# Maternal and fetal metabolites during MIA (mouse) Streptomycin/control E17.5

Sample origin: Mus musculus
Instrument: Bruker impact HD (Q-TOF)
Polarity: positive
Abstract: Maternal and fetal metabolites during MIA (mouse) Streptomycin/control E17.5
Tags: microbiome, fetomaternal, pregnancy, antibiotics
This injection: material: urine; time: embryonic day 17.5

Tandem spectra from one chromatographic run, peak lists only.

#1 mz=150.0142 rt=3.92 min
mz,intensity
99.0031,10
105.0321,27
122.0148,12
132.0043,15
133.8783,5
150.0158,100

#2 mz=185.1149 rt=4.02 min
mz,intensity
97.9701,12
113.9628,4
115.9682,7
121.0656,5
144.9512,5
144.9716,6
163.0046,25
163.1163,7
163.9363,7
172.9862,7
181.0233,7
181.1248,5
181.9465,8
185.1139,100

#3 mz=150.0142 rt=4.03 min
mz,intensity
80.9954,14
87.0442,13
95.0855,10
99.0005,11
104.0046,11
106.0226,13
110.9755,15
122.0140,5
123.1597,9
127.9958,11
132.0079,20
138.0338,15
146.0316,14
150.0155,100

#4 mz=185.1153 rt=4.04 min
mz,intensity
102.9712,11
124.0418,11
125.9868,12
135.0097,12
142.9314,9
144.0002,13
145.9225,8
151.0642,8
159.9707,9
160.9682,18
161.9672,11
162.9781,13
163.0008,8
163.1184,9
180.9140,9
181.0139,18
181.1296,20
185.1141,100

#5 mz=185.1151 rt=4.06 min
mz,intensity
127.0927,6
139.9859,6
142.9549,6
144.9929,7
158.0192,6
161.0378,7
163.0046,16
163.0614,7
163.1183,5
164.1328,4
181.0100,3
185.1159,100

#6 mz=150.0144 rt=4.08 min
mz,intensity
99.0066,17
145.0115,9
146.0346,17
150.0140,100

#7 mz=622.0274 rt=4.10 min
mz,intensity
83.0248,13
190.9779,10
202.9748,13
212.9126,13
245.9348,19
247.0101,21
275.9663,12
290.9269,10
292.9559,11
309.9915,13
362.0059,15
428.9825,11
441.8983,11
445.0255,12
473.4449,11
492.2217,10
563.1921,11
622.0232,100

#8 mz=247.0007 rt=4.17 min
mz,intensity
123.0784,6
165.0882,8
165.1263,5
166.9366,8
167.0456,21
167.1037,7
177.9688,6
181.0115,6
187.0947,5
223.0413,7
228.1586,5
244.9316,7
247.0038,100

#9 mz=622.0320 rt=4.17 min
mz,intensity
212.9204,6
243.9293,5
245.9279,6
287.9478,10
393.9747,7
450.1433,7
477.9936,8
481.9990,5
491.0431,5
517.4561,10
540.0064,7
541.2607,6
557.9937,5
563.9886,6
569.7096,6
602.1152,5
607.0786,8
622.0297,100

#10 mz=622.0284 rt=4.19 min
mz,intensity
214.1188,8
263.9807,8
281.0919,7
288.9270,15
290.9393,11
301.0394,7
321.1419,8
341.0720,8
360.8870,7
393.9713,10
455.0967,10
455.9838,19
497.0155,9
540.9924,9
558.0024,12
558.0842,8
583.0898,11
622.0261,100

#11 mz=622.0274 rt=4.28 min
mz,intensity
154.0477,15
170.9718,9
182.9392,8
188.1270,9
228.9758,8
243.9534,10
247.9356,14
252.1577,8
290.0491,11
334.9917,8
406.8770,9
415.9786,10
500.9918,10
511.4679,9
537.0729,12
562.0717,10
602.7877,10
622.0294,100

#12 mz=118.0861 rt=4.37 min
mz,intensity
98.9668,5
118.0863,100

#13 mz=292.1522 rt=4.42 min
mz,intensity
123.0412,7
131.0871,5
170.0583,9
179.0236,6
183.0917,12
198.0185,6
208.9835,5
219.0141,8
228.9625,5
235.0647,6
236.1484,7
247.1290,3
272.0112,6
287.0391,8
290.1755,6
292.1557,100

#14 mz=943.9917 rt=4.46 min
mz,intensity
150.9929,7
173.0776,7
332.8365,6
367.1342,7
438.9578,10
508.1538,6
531.1141,9
559.2155,7
603.5745,8
639.1675,9
669.0709,8
678.9514,6
736.7021,7
737.8495,7
796.6328,6
806.3785,7
846.7024,6
943.9880,100

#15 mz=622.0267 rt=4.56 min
mz,intensity
167.9336,8
228.9115,6
247.9380,6
288.0759,6
316.9453,9
351.9595,15
356.2246,9
357.0726,8
380.0248,6
455.9903,7
457.9844,6
532.4351,7
565.6410,7
582.9714,8
602.3051,9
605.7490,6
619.4708,12
622.0322,100

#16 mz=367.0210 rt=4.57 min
mz,intensity
113.1320,9
122.8570,11
148.9246,9
157.0861,10
223.0363,14
246.9563,10
249.0004,10
259.1837,9
284.0240,9
287.0336,9
287.0662,17
288.0665,19
326.0360,9
331.1447,11
340.9224,11
342.1130,9
347.0515,9
367.0259,100

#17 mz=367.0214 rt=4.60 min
mz,intensity
80.9471,18
113.0595,21
114.0664,12
174.0543,13
176.0414,12
209.0568,17
221.8275,10
282.9733,11
285.0785,10
287.0778,19
306.9578,10
314.9230,16
317.0670,16
331.1902,18
362.8929,12
365.0355,14
365.1327,30
367.0237,100

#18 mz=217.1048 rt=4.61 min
mz,intensity
135.0071,12
153.0923,10
158.9579,9
164.9674,13
175.1496,13
175.9910,10
178.0473,9
205.0196,12
212.9498,11
217.1046,100

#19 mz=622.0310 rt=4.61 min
mz,intensity
189.9691,8
245.9461,8
269.9390,7
271.9960,8
287.9490,7
289.9545,10
302.9633,10
327.0168,7
350.0198,7
356.9633,7
387.4263,7
413.9846,7
477.9863,9
526.7963,7
529.9386,11
599.0276,8
612.9847,8
622.0302,100

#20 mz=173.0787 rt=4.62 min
mz,intensity
99.0012,9
125.9835,6
132.0018,75
150.0105,42
157.1190,11
173.0813,100

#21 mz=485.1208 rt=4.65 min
mz,intensity
173.0151,10
179.0726,10
193.0781,12
226.0413,14
234.0773,10
263.0833,44
281.0965,15
291.0936,15
303.0296,11
305.2136,10
309.0865,100
310.0985,24
314.0709,19
331.0800,18
342.9078,10
356.9034,13
367.0271,12
445.0710,10

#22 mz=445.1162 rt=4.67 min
mz,intensity
138.0969,2
199.1788,2
212.9903,2
213.0911,2
237.0522,2
253.0457,2
254.0498,2
266.9520,2
269.0345,3
269.0810,100
270.0842,19
281.0509,2
294.1564,3
379.0404,3
384.1376,2
400.9135,2
422.8754,3
445.1152,41

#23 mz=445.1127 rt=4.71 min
mz,intensity
163.0654,2
181.0835,2
213.0900,5
226.0693,3
254.0573,2
269.0806,100
270.0826,10
272.0609,2
361.0033,2
379.0228,2
380.7747,2
383.0448,3
385.1227,2
397.0421,3
445.1176,21

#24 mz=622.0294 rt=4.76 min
mz,intensity
83.0217,9
160.0900,7
162.9633,7
184.9698,8
226.9788,8
229.9223,13
267.9387,7
268.9333,10
287.9471,7
311.0812,18
311.9472,7
334.9283,9
371.9666,7
384.1906,7
486.9072,11
540.0051,11
586.8721,9
622.0283,100

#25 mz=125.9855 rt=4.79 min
mz,intensity
84.9596,100
119.9515,7

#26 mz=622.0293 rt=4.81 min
mz,intensity
143.0583,7
172.9570,8
220.9629,9
224.9745,7
289.1036,8
312.0639,8
327.9609,10
347.0538,7
351.0716,7
370.9495,7
374.1586,8
422.8004,7
424.1355,7
455.3816,11
499.0184,10
520.3584,8
523.8447,10
622.0278,100

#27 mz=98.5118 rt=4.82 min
mz,intensity
87.0031,27
87.4993,7
96.0134,20
98.5111,100

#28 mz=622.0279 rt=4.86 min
mz,intensity
140.0658,6
161.0166,7
245.9433,7
311.9536,6
331.9215,10
345.0539,7
359.3747,7
359.7155,8
362.7748,7
370.9002,9
379.9128,10
394.9716,7
414.8000,7
430.9579,9
477.9986,12
558.0046,9
586.2210,7
622.0264,100

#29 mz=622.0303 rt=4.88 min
mz,intensity
132.1005,6
228.9318,6
262.1067,8
271.1042,6
304.9083,8
397.2136,7
438.0251,6
442.8995,9
449.1136,9
455.9835,12
477.9865,10
482.5011,10
540.0126,9
560.1932,7
569.7869,16
574.9151,7
602.4749,8
622.0286,100

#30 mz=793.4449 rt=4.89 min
mz,intensity
86.0939,8
159.1145,5
173.1278,13
174.1352,5
226.1186,5
229.0965,5
242.1532,6
247.1297,5
362.8135,5
422.3416,5
423.7154,5
519.0960,5
548.2977,5
548.7910,7
670.8844,8
727.9099,5
785.4454,7
793.4454,100
